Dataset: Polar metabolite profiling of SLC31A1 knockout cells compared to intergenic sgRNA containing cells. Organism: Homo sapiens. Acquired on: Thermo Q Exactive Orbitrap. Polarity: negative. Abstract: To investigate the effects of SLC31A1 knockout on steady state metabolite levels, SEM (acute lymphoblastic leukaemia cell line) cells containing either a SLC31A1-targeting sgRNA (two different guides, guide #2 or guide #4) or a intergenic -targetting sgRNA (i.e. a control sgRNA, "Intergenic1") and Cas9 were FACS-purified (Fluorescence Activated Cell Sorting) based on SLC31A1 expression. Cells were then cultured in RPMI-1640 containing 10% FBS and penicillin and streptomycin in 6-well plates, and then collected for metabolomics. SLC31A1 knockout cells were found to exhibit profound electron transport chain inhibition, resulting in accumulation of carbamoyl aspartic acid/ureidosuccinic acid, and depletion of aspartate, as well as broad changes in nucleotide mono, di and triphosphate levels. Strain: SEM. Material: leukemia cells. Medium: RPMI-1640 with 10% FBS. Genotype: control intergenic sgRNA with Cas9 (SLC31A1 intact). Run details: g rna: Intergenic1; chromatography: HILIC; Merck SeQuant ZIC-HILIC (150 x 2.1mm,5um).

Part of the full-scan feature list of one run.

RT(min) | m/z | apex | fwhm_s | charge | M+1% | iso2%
9.87 | 275.041 | 8.0e5 | 42 | 1 | 15 | -
9.87 | 305.051 | 6.5e5 | 28 | - | - | -
9.87 | 273.025 | 5.8e5 | 25 | - | - | -
9.87 | 122.985 | 4.2e5 | 13 | - | - | -
9.87 | 659.233 | 3.1e5 | 9 | 1 | 31 | -
9.87 | 152.012 | 2.8e5 | 14 | - | - | -
9.87 | 315.069 | 2.3e5 | 14 | - | - | -
9.87 | 681.218 | 1.9e5 | 10 | - | - | -
9.87 | 159.041 | 1.5e5 | 25 | - | - | -
9.87 | 311.041 | 1.3e5 | 51 | - | - | -
9.87 | 334.059 | 1.2e5 | 15 | - | - | -
9.87 | 308.079 | 1.1e5 | 13 | - | - | -
9.87 | 111.045 | 1.0e5 | 24 | - | - | -
9.89 | 114.019 | 5.9e5 | 10 | - | - | -
9.89 | 193.014 | 5.3e5 | 13 | - | - | -
9.89 | 218.067 | 5.1e5 | 12 | - | - | -
9.89 | 134.049 | 4.5e5 | 7 | - | - | -
9.89 | 377.073 | 4.1e5 | 21 | - | - | -
9.89 | 88.040 | 4.0e5 | 12 | - | - | -
9.89 | 156.030 | 3.5e5 | 12 | - | - | -
9.89 | 162.041 | 3.3e5 | 23 | - | - | -
9.89 | 112.040 | 1.8e5 | 10 | - | - | -
9.89 | 102.020 | 1.7e5 | 30 | - | - | -
9.89 | 365.073 | 1.7e5 | 18 | - | - | -
9.89 | 306.064 | 1.1e5 | 24 | - | - | -
9.89 | 276.072 | 1.0e5 | 12 | - | - | -
9.89 | 274.057 | 1.0e5 | 46 | - | - | -
9.89 | 201.051 | 9.0e4 | 7 | - | - | -
9.89 | 186.041 | 8.5e4 | 7 | - | - | -
9.90 | 181.014 | 3.4e5 | 20 | - | - | -
9.90 | 207.051 | 2.9e5 | 13 | - | - | -
9.90 | 149.024 | 2.8e5 | 13 | - | - | -
9.90 | 137.024 | 2.0e5 | 30 | - | - | -
9.90 | 109.029 | 1.9e5 | 14 | - | - | -
9.90 | 131.082 | 1.2e5 | 12 | - | - | -
9.90 | 151.056 | 1.0e5 | 9 | - | - | -
9.90 | 157.087 | 9.0e4 | 81 | - | - | -
9.90 | 174.947 | 8.6e4 | 14 | - | - | -
9.92 | 174.033 | 3.2e5 | 9 | - | - | -
9.92 | 396.970 | 3.1e5 | 9 | - | - | -
9.92 | 347.062 | 2.6e5 | 69 | - | - | -
9.92 | 174.035 | 2.3e5 | 6 | - | - | -
9.92 | 243.051 | 1.7e5 | 13 | - | - | -
9.92 | 175.038 | 1.6e5 | 10 | - | - | -
9.92 | 293.031 | 1.1e5 | 44 | - | - | -
9.92 | 168.012 | 9.0e4 | 76 | - | - | -
9.94 | 333.046 | 6.6e5 | 23 | - | - | -
9.94 | 279.036 | 3.2e5 | 21 | - | - | -
9.94 | 115.040 | 2.5e5 | 47 | - | - | -
9.94 | 159.030 | 2.0e5 | 16 | - | - | -
9.94 | 255.015 | 1.9e5 | 20 | - | - | -
9.94 | 174.101 | 1.4e5 | 10 | - | - | -
9.94 | 336.074 | 1.0e5 | 14 | - | - | -
9.94 | 367.088 | 1.0e5 | 40 | - | - | -
9.96 | 75.009 | 7.9e5 | 5 | - | - | -
9.96 | 198.061 | 3.5e5 | 31 | - | - | -
9.96 | 327.036 | 1.4e5 | 49 | - | - | -
9.96 | 139.040 | 1.2e5 | 59 | - | - | -
9.96 | 410.960 | 8.4e4 | 9 | - | - | -
9.98 | 160.025 | 1.0e6 | 40 | - | - | -
9.98 | 201.040 | 7.3e5 | 12 | - | - | -
9.98 | 108.003 | 4.1e5 | 5 | - | - | -
9.98 | 335.062 | 3.4e5 | 23 | - | - | -
9.98 | 300.049 | 2.1e5 | 12 | - | - | -
9.98 | 287.041 | 2.0e5 | 28 | - | - | -
9.98 | 154.047 | 1.6e5 | 37 | - | - | -
9.98 | 236.105 | 1.1e5 | 107 | - | - | -
10.00 | 686.125 | 4.2e5 | 12 | 1 | 29 | -
10.00 | 194.046 | 3.5e5 | 13 | - | - | -
10.00 | 183.030 | 2.2e5 | 35 | - | - | -
10.00 | 708.105 | 1.7e5 | 8 | - | - | -
10.00 | 239.140 | 1.2e5 | 62 | - | - | -
10.00 | 351.057 | 9.9e4 | 22 | - | - | -
10.00 | 412.064 | 9.5e4 | 7 | - | - | -
10.00 | 107.991 | 9.1e4 | 31 | - | - | -
10.02 | 391.088 | 5.9e5 | 32 | - | - | -
10.02 | 153.990 | 3.3e5 | 21 | - | - | -
10.02 | 203.020 | 3.0e5 | 27 | - | - | -
10.02 | 179.035 | 1.1e5 | 18 | - | - | -
10.02 | 345.047 | 9.8e4 | 77 | - | - | -
10.02 | 339.959 | 9.6e4 | 24 | - | - | -
10.02 | 127.040 | 9.5e4 | 66 | - | - | -
10.02 | 419.083 | 8.4e4 | 29 | - | - | -
10.04 | 307.065 | 7.0e5 | 13 | - | - | -
10.04 | 199.024 | 3.3e5 | 39 | - | - | -
10.04 | 283.067 | 2.8e5 | 13 | - | - | -
10.04 | 481.039 | 2.4e5 | 15 | - | - | -
10.04 | 251.024 | 1.4e5 | 12 | - | - | -
10.04 | 98.025 | 1.3e5 | 32 | - | - | -
10.04 | 528.039 | 9.7e4 | 10 | - | - | -
10.06 | 525.037 | 4.7e5 | 14 | 1 | 18 | -
10.06 | 365.053 | 4.4e5 | 10 | - | - | -
10.06 | 202.036 | 1.8e5 | 10 | - | - | -
10.06 | 461.074 | 1.4e5 | 16 | - | - | -
10.06 | 374.052 | 1.4e5 | 12 | - | - | -
10.08 | 212.020 | 7.3e5 | 13 | 1 | 9 | -
10.08 | 407.083 | 3.1e5 | 24 | - | - | -
10.08 | 675.073 | 2.1e5 | 8 | - | - | -
10.08 | 425.003 | 2.0e5 | 7 | - | - | -
10.08 | 209.009 | 1.6e5 | 15 | - | - | -
10.08 | 341.009 | 1.5e5 | 16 | - | - | -
10.08 | 371.975 | 1.3e5 | 31 | - | - | -
10.08 | 477.069 | 1.0e5 | 9 | - | - | -
10.08 | 333.027 | 9.7e4 | 9 | - | - | -
10.08 | 303.072 | 9.3e4 | 17 | - | - | -
10.08 | 181.992 | 8.6e4 | 45 | - | - | -
10.10 | 363.034 | 6.9e5 | 8 | - | - | -
10.10 | 294.993 | 4.6e5 | 12 | - | - | -
10.10 | 391.033 | 2.6e5 | 7 | - | - | -
10.10 | 566.980 | 2.0e5 | 6 | - | - | -
10.10 | 386.979 | 1.8e5 | 7 | - | - | -
10.10 | 248.983 | 1.7e5 | 9 | - | - | -
10.10 | 425.094 | 1.3e5 | 15 | - | - | -
10.10 | 213.002 | 1.2e5 | 7 | - | - | -
10.10 | 364.057 | 1.1e5 | 13 | - | - | -
10.10 | 326.961 | 9.9e4 | 7 | - | - | -
10.10 | 398.957 | 9.0e4 | 14 | - | - | -
10.10 | 290.945 | 9.0e4 | 8 | - | - | -
10.12 | 364.069 | 4.7e5 | 8 | - | - | -
10.12 | 153.946 | 1.5e5 | 39 | - | - | -
10.12 | 338.090 | 1.5e5 | 13 | - | - | -
10.12 | 393.068 | 1.4e5 | 34 | - | - | -
10.12 | 273.061 | 1.3e5 | 67 | - | - | -
10.12 | 363.073 | 1.2e5 | 8 | - | - | -
10.12 | 399.022 | 9.1e4 | 12 | - | - | -
10.12 | 196.025 | 8.9e4 | 42 | - | - | -
10.14 | 221.030 | 9.3e5 | 12 | 1 | 8 | -
10.14 | 261.061 | 5.4e5 | 23 | 1 | 14 | -
10.14 | 319.031 | 2.6e5 | 10 | - | - | -
10.14 | 435.078 | 1.2e5 | 18 | - | - | -
10.14 | 212.963 | 1.1e5 | 10 | - | - | -
10.14 | 215.056 | 1.1e5 | 25 | - | - | -
10.14 | 157.051 | 1.0e5 | 58 | - | - | -
10.14 | 293.997 | 1.0e5 | 13 | - | - | -
10.14 | 95.014 | 8.6e4 | 14 | - | - | -
10.15 | 197.978 | 7.5e5 | 38 | - | - | -
10.15 | 141.019 | 3.1e5 | 23 | - | - | -
10.15 | 337.106 | 3.0e5 | 9 | - | - | -
10.15 | 281.030 | 2.2e5 | 12 | - | - | -
10.15 | 259.057 | 2.1e5 | 10 | - | - | -
10.15 | 259.009 | 1.5e5 | 15 | - | - | -
10.15 | 154.005 | 1.4e5 | 37 | - | - | -
10.15 | 392.092 | 1.3e5 | 17 | - | - | -
10.15 | 203.056 | 1.2e5 | 10 | - | - | -
10.15 | 303.044 | 1.0e5 | 17 | - | - | -
10.15 | 197.009 | 1.0e5 | 30 | - | - | -
10.17 | 125.024 | 5.6e5 | 10 | - | - | -
10.17 | 398.019 | 4.0e5 | 15 | - | - | -
10.17 | 291.083 | 1.8e5 | 8 | - | - | -
10.17 | 215.977 | 1.4e5 | 35 | - | - | -
10.17 | 232.925 | 1.2e5 | 30 | - | - | -
10.17 | 178.036 | 9.2e4 | 15 | - | - | -
10.19 | 172.958 | 6.5e5 | 38 | - | - | -
10.19 | 197.914 | 3.6e5 | 28 | - | - | -
10.19 | 248.078 | 1.5e5 | 10 | - | - | -
10.19 | 319.040 | 1.2e5 | 12 | - | - | -
10.19 | 96.004 | 1.0e5 | 47 | - | - | -
10.19 | 357.046 | 8.9e4 | 48 | - | - | -
10.21 | 197.979 | 7.4e5 | 10 | - | - | -
10.21 | 256.046 | 4.1e5 | 13 | - | - | -
10.21 | 154.947 | 3.8e5 | 31 | - | - | -
10.21 | 268.030 | 1.6e5 | 16 | - | - | -
10.21 | 423.078 | 1.1e5 | 32 | - | - | -
10.21 | 276.072 | 9.0e4 | 12 | - | - | -
10.21 | 345.011 | 8.9e4 | 10 | - | - | -
10.21 | 272.883 | 8.7e4 | 14 | - | - | -
10.21 | 162.013 | 8.4e4 | 6 | - | - | -
10.23 | 133.014 | 7.7e5 | 10 | - | - | -
10.23 | 197.978 | 7.7e5 | 40 | - | - | -
10.23 | 194.906 | 3.7e5 | 19 | - | - | -
10.23 | 189.040 | 3.5e5 | 13 | - | - | -
10.23 | 346.008 | 2.8e5 | 14 | - | - | -
10.23 | 307.031 | 2.4e5 | 14 | - | - | -
10.23 | 230.067 | 1.2e5 | 19 | - | - | -
10.23 | 197.959 | 1.2e5 | 17 | - | - | -
10.23 | 145.051 | 1.0e5 | 38 | - | - | -
10.23 | 458.039 | 9.9e4 | 17 | - | - | -
10.25 | 108.004 | 4.6e5 | 22 | - | - | -
10.25 | 127.999 | 3.0e5 | 39 | - | - | -
10.25 | 153.991 | 2.9e5 | 25 | - | - | -
10.25 | 205.035 | 2.6e5 | 19 | - | - | -
10.25 | 116.928 | 2.3e5 | 30 | - | - | -
10.25 | 329.052 | 1.6e5 | 72 | - | - | -
10.25 | 359.062 | 1.5e5 | 29 | - | - | -
10.25 | 153.947 | 1.4e5 | 13 | - | - | -
10.25 | 269.030 | 1.3e5 | 37 | - | - | -
10.25 | 363.057 | 1.3e5 | 50 | - | - | -
10.25 | 351.102 | 1.1e5 | 10 | - | - | -
10.25 | 171.066 | 8.4e4 | 34 | - | - | -
10.27 | 87.009 | 1.3e6 | 8 | - | - | -
10.27 | 790.942 | 1.9e5 | 32 | - | - | -
10.27 | 225.040 | 9.5e4 | 29 | - | - | -
10.27 | 225.004 | 8.5e4 | 8 | - | - | -
10.29 | 111.009 | 7.7e5 | 7 | - | - | -
10.29 | 197.910 | 3.2e5 | 13 | - | - | -
10.29 | 198.059 | 3.0e5 | 28 | - | - | -
10.29 | 193.035 | 2.9e5 | 13 | - | - | -
10.29 | 328.981 | 1.5e5 | 9 | - | - | -
10.29 | 321.063 | 1.1e5 | 8 | - | - | -
10.29 | 382.080 | 9.9e4 | 12 | - | - | -
10.29 | 261.073 | 9.5e4 | 16 | - | - | -
10.31 | 89.024 | 1.3e6 | 13 | - | - | -
10.31 | 219.051 | 1.3e6 | 14 | 1 | 9 | -
10.31 | 302.533 | 4.5e5 | 12 | 2 | 38 | -
10.31 | 628.059 | 3.2e5 | 13 | 1 | 31 | -
10.31 | 155.035 | 2.8e5 | 17 | - | - | -
10.31 | 228.051 | 2.2e5 | 15 | - | - | -
10.31 | 186.038 | 1.9e5 | 14 | - | - | -
10.31 | 755.080 | 1.7e5 | 15 | - | - | -
10.31 | 227.020 | 1.6e5 | 15 | - | - | -
10.31 | 258.921 | 1.6e5 | 28 | - | - | -
10.31 | 198.016 | 9.6e4 | 37 | - | - | -
10.33 | 202.072 | 2.3e5 | 13 | - | - | -
10.33 | 177.040 | 2.1e5 | 13 | - | - | -
10.33 | 613.143 | 2.0e5 | 12 | 1 | 36 | -
10.33 | 251.003 | 1.9e5 | 8 | - | - | -
10.35 | 148.033 | 9.1e5 | 23 | - | - | -
10.35 | 442.962 | 1.8e5 | 21 | - | - | -
10.35 | 173.046 | 1.8e5 | 20 | - | - | -
10.35 | 185.046 | 1.5e5 | 22 | - | - | -
10.35 | 183.013 | 1.0e5 | 21 | - | - | -
10.35 | 231.015 | 9.5e4 | 51 | - | - | -
10.37 | 197.994 | 7.8e5 | 93 | - | - | -
10.37 | 218.031 | 5.5e5 | 31 | - | - | -
10.37 | 279.036 | 2.6e5 | 13 | - | - | -
10.37 | 347.043 | 2.2e5 | 14 | - | - | -
10.37 | 147.024 | 1.0e5 | 20 | - | - | -
10.37 | 74.994 | 9.1e4 | 44 | - | - | -
10.39 | 310.057 | 2.4e5 | 13 | - | - | -
10.39 | 73.029 | 1.7e5 | 29 | - | - | -
10.39 | 361.018 | 1.1e5 | 7 | - | - | -
10.39 | 411.078 | 1.1e5 | 7 | - | - | -
10.41 | 365.053 | 3.6e5 | 16 | - | - | -
10.41 | 406.009 | 1.7e5 | 15 | - | - | -
10.41 | 147.036 | 1.2e5 | 12 | - | - | -
10.41 | 389.985 | 1.1e5 | 20 | - | - | -
10.41 | 189.004 | 9.9e4 | 12 | - | - | -
10.43 | 231.051 | 1.1e6 | 9 | 1 | 15 | -
10.43 | 390.981 | 4.3e5 | 19 | - | - | -
10.43 | 372.971 | 4.1e5 | 16 | - | - | -
10.43 | 195.030 | 2.0e5 | 10 | - | - | -
10.43 | 546.935 | 1.3e5 | 13 | - | - | -
10.43 | 450.948 | 1.2e5 | 16 | - | - | -
10.43 | 355.052 | 8.5e4 | 9 | - | - | -
10.44 | 586.993 | 3.3e5 | 15 | 1 | 24 | -
10.44 | 152.981 | 2.2e5 | 12 | - | - | -
10.44 | 468.958 | 2.1e5 | 16 | - | - | -
10.44 | 130.998 | 2.1e5 | 17 | - | - | -
10.44 | 425.003 | 1.9e5 | 13 | - | - | -
10.44 | 487.020 | 1.5e5 | 8 | - | - | -
10.44 | 371.047 | 1.0e5 | 14 | - | - | -
10.46 | 157.014 | 8.7e5 | 9 | - | - | -
10.46 | 390.036 | 5.5e5 | 12 | - | - | -
10.46 | 149.024 | 3.8e5 | 13 | - | - | -
10.46 | 423.039 | 2.7e5 | 9 | - | - | -
10.46 | 258.062 | 2.1e5 | 14 | - | - | -
10.46 | 149.034 | 1.8e5 | 23 | - | - | -
10.46 | 461.903 | 1.5e5 | 32 | - | - | -
10.46 | 443.013 | 1.4e5 | 10 | - | - | -
10.46 | 337.041 | 1.1e5 | 20 | - | - | -
10.46 | 244.046 | 1.0e5 | 15 | - | - | -
10.46 | 361.040 | 8.9e4 | 19 | - | - | -
10.46 | 505.030 | 8.6e4 | 13 | - | - | -
10.48 | 419.068 | 1.2e6 | 13 | 1 | 15 | -
10.48 | 99.009 | 1.1e6 | 21 | - | - | -
10.48 | 85.029 | 1.1e6 | 21 | 1 | 8 | -
10.48 | 175.025 | 3.5e5 | 23 | - | - | -
10.48 | 341.073 | 2.7e5 | 26 | - | - | -
10.48 | 207.051 | 2.6e5 | 15 | - | - | -
10.48 | 311.062 | 2.4e5 | 14 | - | - | -
10.48 | 343.029 | 2.3e5 | 7 | - | - | -
10.48 | 293.997 | 1.5e5 | 9 | - | - | -
10.48 | 335.043 | 1.2e5 | 16 | - | - | -
10.48 | 313.004 | 1.1e5 | 21 | - | - | -
10.48 | 251.018 | 1.0e5 | 13 | - | - | -
10.50 | 245.030 | 1.3e6 | 12 | 1 | 9 | 12
10.50 | 293.051 | 8.1e5 | 14 | 1 | 12 | -
10.50 | 173.009 | 5.5e5 | 14 | - | - | -
10.50 | 83.014 | 5.0e5 | 21 | - | - | -
10.50 | 405.029 | 2.2e5 | 10 | - | - | -
10.50 | 228.944 | 2.2e5 | 15 | - | - | -
10.50 | 281.028 | 1.8e5 | 12 | - | - | -
10.50 | 441.050 | 1.7e5 | 9 | - | - | -
10.50 | 346.024 | 1.3e5 | 14 | - | - | -
10.52 | 127.004 | 7.4e5 | 9 | - | - | -
10.52 | 460.900 | 6.4e5 | 113 | - | - | -
10.52 | 397.043 | 1.6e5 | 9 | - | - | -
10.52 | 502.980 | 1.2e5 | 12 | - | - | -
10.52 | 290.945 | 1.1e5 | 13 | - | - | -
10.52 | 365.994 | 9.1e4 | 23 | - | - | -
10.54 | 408.047 | 1.1e6 | 10 | - | - | -
10.54 | 426.057 | 7.7e5 | 8 | - | - | -
10.54 | 381.048 | 5.0e5 | 17 | - | - | -
10.54 | 363.037 | 4.3e5 | 12 | - | - | -
10.54 | 217.016 | 2.5e5 | 10 | - | - | -
10.54 | 435.059 | 1.4e5 | 14 | - | - | -
10.54 | 169.014 | 1.1e5 | 23 | - | - | -
10.54 | 249.025 | 1.1e5 | 12 | - | - | -
10.54 | 378.036 | 1.0e5 | 16 | - | - | -
10.54 | 439.034 | 9.1e4 | 12 | - | - | -
10.56 | 458.987 | 1.9e5 | 10 | - | - | -
10.56 | 116.983 | 1.6e5 | 24 | - | - | -
10.56 | 503.015 | 9.2e4 | 9 | - | - | -
10.58 | 406.031 | 1.3e6 | 12 | - | - | -
10.58 | 379.032 | 4.4e5 | 15 | - | - | -
10.58 | 417.052 | 4.4e5 | 10 | 1 | 18 | 32
10.58 | 265.056 | 3.3e5 | 16 | - | - | -
10.58 | 149.028 | 2.4e5 | 9 | - | - | -
10.58 | 433.043 | 2.1e5 | 8 | - | - | -
10.58 | 422.987 | 1.0e5 | 9 | - | - | -
10.58 | 244.970 | 9.7e4 | 10 | - | - | -
10.60 | 424.042 | 9.1e5 | 12 | - | - | -
10.60 | 399.042 | 6.9e5 | 13 | 1 | 15 | -
10.60 | 440.998 | 3.9e5 | 10 | - | - | -
10.60 | 310.988 | 3.7e5 | 14 | - | - | -
10.60 | 421.024 | 2.4e5 | 12 | - | - | -
10.60 | 113.024 | 2.4e5 | 23 | - | - | -
10.60 | 266.998 | 2.3e5 | 13 | - | - | -
10.60 | 456.992 | 2.2e5 | 9 | - | - | -
10.60 | 394.992 | 2.1e5 | 51 | - | - | -
10.60 | 189.021 | 2.0e5 | 9 | - | - | -
10.60 | 118.051 | 1.4e5 | 10 | - | - | -
10.60 | 518.974 | 1.4e5 | 10 | - | - | -
10.60 | 105.038 | 1.3e5 | 7 | - | - | -
10.60 | 380.052 | 1.1e5 | 15 | - | - | -
10.62 | 437.019 | 6.1e5 | 9 | 1 | 18 | -
10.62 | 438.982 | 2.1e5 | 9 | - | - | -
10.62 | 233.011 | 1.7e5 | 9 | - | - | -
10.62 | 437.005 | 1.4e5 | 8 | - | - | -
10.62 | 534.969 | 1.1e5 | 5 | - | - | -
10.62 | 443.005 | 8.6e4 | 10 | - | - | -
10.64 | 228.997 | 6.3e5 | 14 | - | - | -
10.64 | 459.001 | 2.6e5 | 9 | - | - | -
10.64 | 197.908 | 1.2e5 | 19 | - | - | -
10.64 | 381.005 | 1.1e5 | 15 | - | - | -
10.66 | 244.939 | 2.7e5 | 13 | - | - | -
10.66 | 480.982 | 1.9e5 | 10 | - | - | -
10.66 | 306.940 | 1.9e5 | 10 | - | - | -
10.66 | 223.046 | 1.3e5 | 14 | - | - | -
10.66 | 309.992 | 1.2e5 | 10 | - | - | -
10.66 | 297.025 | 1.1e5 | 41 | - | - | -
10.66 | 163.032 | 1.1e5 | 8 | - | - | -
10.66 | 162.041 | 9.5e4 | 16 | - | - | -
10.68 | 453.993 | 6.2e5 | 9 | 1 | 18 | -
10.68 | 602.987 | 5.9e5 | 13 | 1 | 21 | -
10.68 | 263.041 | 2.9e5 | 54 | - | - | -
10.68 | 201.981 | 1.6e5 | 29 | - | - | -
10.68 | 153.947 | 1.3e5 | 15 | - | - | -
10.68 | 204.999 | 1.2e5 | 10 | - | - | -
10.68 | 139.004 | 1.0e5 | 22 | - | - | -
10.70 | 242.031 | 8.7e5 | 12 | 1 | 12 | -
10.70 | 388.966 | 2.7e5 | 14 | - | - | -
10.70 | 171.030 | 2.6e5 | 14 | - | - | -
10.70 | 100.987 | 9.2e4 | 53 | - | - | -
10.72 | 251.041 | 4.0e5 | 28 | - | - | -
10.72 | 194.906 | 2.2e5 | 9 | - | - | -
10.72 | 194.997 | 8.8e4 | 9 | - | - | -
10.73 | 133.014 | 8.3e5 | 3 | - | - | -
10.73 | 205.035 | 4.9e5 | 17 | - | - | -
10.73 | 459.905 | 2.1e5 | 64 | - | - | -
10.73 | 428.029 | 1.8e5 | 9 | - | - | -
10.73 | 641.946 | 1.5e5 | 8 | - | - | -
10.73 | 227.020 | 1.4e5 | 7 | - | - | -
10.73 | 219.968 | 1.4e5 | 17 | - | - | -
10.73 | 182.046 | 1.1e5 | 16 | - | - | -
10.73 | 170.010 | 1.0e5 | 5 | - | - | -
10.73 | 271.046 | 8.9e4 | 13 | - | - | -
10.75 | 247.046 | 1.2e6 | 10 | 1 | 11 | -
10.75 | 221.030 | 5.5e5 | 24 | - | - | -
10.75 | 154.981 | 3.2e5 | 15 | - | - | -
10.75 | 153.990 | 3.0e5 | 45 | - | - | -
10.75 | 198.061 | 3.0e5 | 26 | - | - | -
10.75 | 407.083 | 2.6e5 | 28 | - | - | -
10.75 | 126.020 | 2.4e5 | 9 | - | - | -
10.75 | 385.026 | 2.2e5 | 10 | - | - | -
10.75 | 407.008 | 1.5e5 | 12 | - | - | -
10.75 | 172.025 | 1.5e5 | 14 | - | - | -
10.75 | 387.042 | 1.3e5 | 12 | - | - | -
10.75 | 170.997 | 1.1e5 | 19 | - | - | -
10.75 | 319.067 | 1.0e5 | 12 | - | - | -
10.75 | 262.057 | 9.7e4 | 21 | - | - | -
10.77 | 286.919 | 5.5e5 | 98 | - | - | -
10.77 | 572.977 | 5.4e5 | 10 | 1 | 22 | -
10.77 | 376.021 | 4.8e5 | 17 | - | - | -
10.77 | 369.031 | 3.8e5 | 9 | - | - | -
10.77 | 423.983 | 3.8e5 | 8 | - | - | -
10.77 | 288.917 | 2.7e5 | 75 | - | - | -
10.77 | 410.987 | 1.9e5 | 17 | - | - | -
10.77 | 259.022 | 1.4e5 | 9 | - | - | -
10.77 | 86.025 | 1.3e5 | 14 | - | - | -
10.77 | 226.036 | 1.2e5 | 8 | - | - | -
10.77 | 337.041 | 1.1e5 | 14 | - | - | -
10.77 | 144.030 | 8.6e4 | 13 | - | - | -
10.77 | 111.045 | 8.4e4 | 22 | - | - | -
10.79 | 276.929 | 4.6e5 | 24 | - | - | -
10.79 | 203.000 | 1.6e5 | 20 | - | - | -
10.81 | 280.978 | 5.9e5 | 22 | - | - | -
10.81 | 394.031 | 5.3e5 | 16 | - | - | -
10.81 | 333.059 | 5.1e5 | 7 | - | - | -
10.81 | 358.955 | 4.7e5 | 22 | - | - | -
